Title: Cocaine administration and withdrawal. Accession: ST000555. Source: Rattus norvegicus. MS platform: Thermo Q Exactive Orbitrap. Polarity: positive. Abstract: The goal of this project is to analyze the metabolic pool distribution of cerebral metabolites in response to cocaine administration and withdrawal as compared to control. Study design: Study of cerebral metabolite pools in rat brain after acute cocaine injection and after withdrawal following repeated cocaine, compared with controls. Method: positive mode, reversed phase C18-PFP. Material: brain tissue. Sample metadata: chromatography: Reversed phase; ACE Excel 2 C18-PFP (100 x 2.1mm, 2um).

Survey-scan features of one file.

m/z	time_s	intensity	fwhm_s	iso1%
273.0	360	4.9e4	2	-
391.0	360	4.8e4	2	36
314.1	360	4.8e4	10	-
242.9	360	4.5e4	3	-
393.0	360	4.3e4	2	-
249.2	360	4.1e4	6	-
312.3	360	4.1e4	3	-
536.3	360	4.0e4	4	-
301.4	360	3.8e4	7	-
314.8	360	3.7e4	4	-
200.2	360	3.5e4	17	-
302.3	360	3.5e4	3	-
313.2	360	3.4e4	17	-
295.1	360	3.2e4	2	-
564.2	360	3.2e4	2	-
328.1	360	1.4e5	2	-
256.8	360	1.3e5	3	21
334.7	360	7.8e4	2	19
275.0	360	5.0e4	7	-
256.1	360	5.0e4	2	-
382.9	360	4.6e4	3	-
262.9	360	4.6e4	3	-
566.2	360	4.3e4	5	-
354.6	360	4.2e4	4	-
129.2	360	4.0e4	3	-
302.7	360	3.9e4	3	-
260.9	360	3.9e4	3	-
260.2	360	3.3e4	2	-
387.0	360	3.2e4	4	-
360.4	360	3.2e4	5	-
262.1	360	3.1e4	6	-
728.3	362	4.6e4	4	71
409.1	363	7.0e4	3	-
376.1	363	5.2e4	16	-
410.2	363	3.7e4	3	-
101.2	364	9.8e4	18	-
282.1	364	5.6e4	10	-
268.1	364	4.8e4	4	-
532.1	365	1.2e5	4	48
419.1	365	3.5e4	11	-
607.6	366	8.4e4	12	-
662.4	366	3.9e4	4	-
654.3	366	1.1e5	3	62
410.9	366	8.9e4	3	-
606.3	366	6.8e4	15	-
412.9	366	5.4e4	2	-
414.4	366	4.5e4	3	-
402.9	366	4.3e4	2	-
663.3	366	4.0e4	4	51
591.3	366	3.4e4	4	-
892.2	366	3.4e4	4	42
757.5	366	3.2e4	2	58
489.3	366	3.2e4	4	41
204.2	366	9.5e4	5	-
610.3	366	9.1e4	16	-
393.1	366	5.4e4	3	-
603.4	366	3.9e4	9	-
708.3	366	3.5e4	3	-
653.5	366	3.4e4	3	-
415.2	366	3.3e4	3	-
694.0	366	3.3e4	2	59
604.3	367	8.4e4	13	-
605.4	367	6.2e4	9	-
714.4	367	5.1e4	2	45
756.5	367	4.0e4	4	-
665.2	367	3.7e4	4	-
234.0	367	3.9e4	25	-
641.5	368	4.6e4	9	-
593.5	368	3.2e4	5	-
338.4	368	1.3e5	2	29
375.6	369	3.2e4	4	-
658.2	370	1.2e5	4	56
598.2	370	5.5e4	5	57
600.3	370	3.5e4	10	-
254.2	370	3.5e4	17	-
596.3	370	3.5e4	13	-
423.1	370	5.3e4	3	-
597.4	370	3.7e4	11	-
613.3	370	3.5e4	6	-
738.3	370	3.5e4	16	-
537.6	370	3.2e4	5	-
314.5	371	5.3e4	4	-
602.4	371	3.9e4	12	-
685.3	371	3.7e4	7	60
700.2	371	7.9e4	4	72
638.2	373	1.0e5	4	55
254.8	373	5.8e4	13	-
630.2	373	4.5e4	4	-
288.0	373	3.6e4	6	-
634.2	373	3.5e4	3	-
268.7	373	1.3e5	16	21
609.4	373	1.1e5	16	-
155.1	373	1.1e5	10	-
251.1	373	7.0e4	19	-
288.8	373	5.9e4	4	-
300.2	373	5.7e4	10	-
279.2	373	4.2e4	24	-
281.2	373	3.3e4	9	-
268.1	374	5.0e4	7	-
274.3	374	3.8e4	7	-
329.9	375	3.2e4	5	-
105.0	375	6.4e4	2	-
212.1	375	5.4e4	18	-
328.7	375	3.7e4	4	-
227.1	375	3.1e4	6	-
198.9	376	1.3e5	13	-
206.1	376	6.9e4	3	-
172.2	376	6.9e4	3	-
200.9	376	6.6e4	25	-
174.1	376	5.5e4	5	-
202.0	376	4.4e4	14	-
205.0	376	9.8e4	5	-
524.2	376	6.4e4	3	37
200.1	376	4.5e4	12	-
282.0	376	3.1e4	4	-
221.2	377	4.3e4	9	-
84.2	377	3.8e4	9	-
303.9	377	3.0e4	6	-
90.2	377	7.9e4	14	-
212.8	377	7.9e4	11	-
96.1	377	7.4e4	5	-
204.1	377	6.3e4	13	-
216.2	377	6.0e4	7	-
295.0	377	4.7e4	3	-
220.1	377	4.4e4	11	-
222.2	377	3.9e4	25	-
261.9	377	3.3e4	5	-
883.1	377	3.2e4	3	-
165.0	377	1.1e5	29	-
294.9	377	4.7e4	8	-
252.1	377	3.3e4	9	-
196.8	378	1.5e5	13	-
164.1	378	9.4e4	31	-
193.2	378	3.7e4	18	-
194.0	380	8.5e4	16	-
95.7	381	5.7e4	8	-
96.1	385	9.1e4	3	-
211.0	387	3.6e4	37	-
96.2	393	3.1e4	3	-
209.9	396	9.9e4	32	-
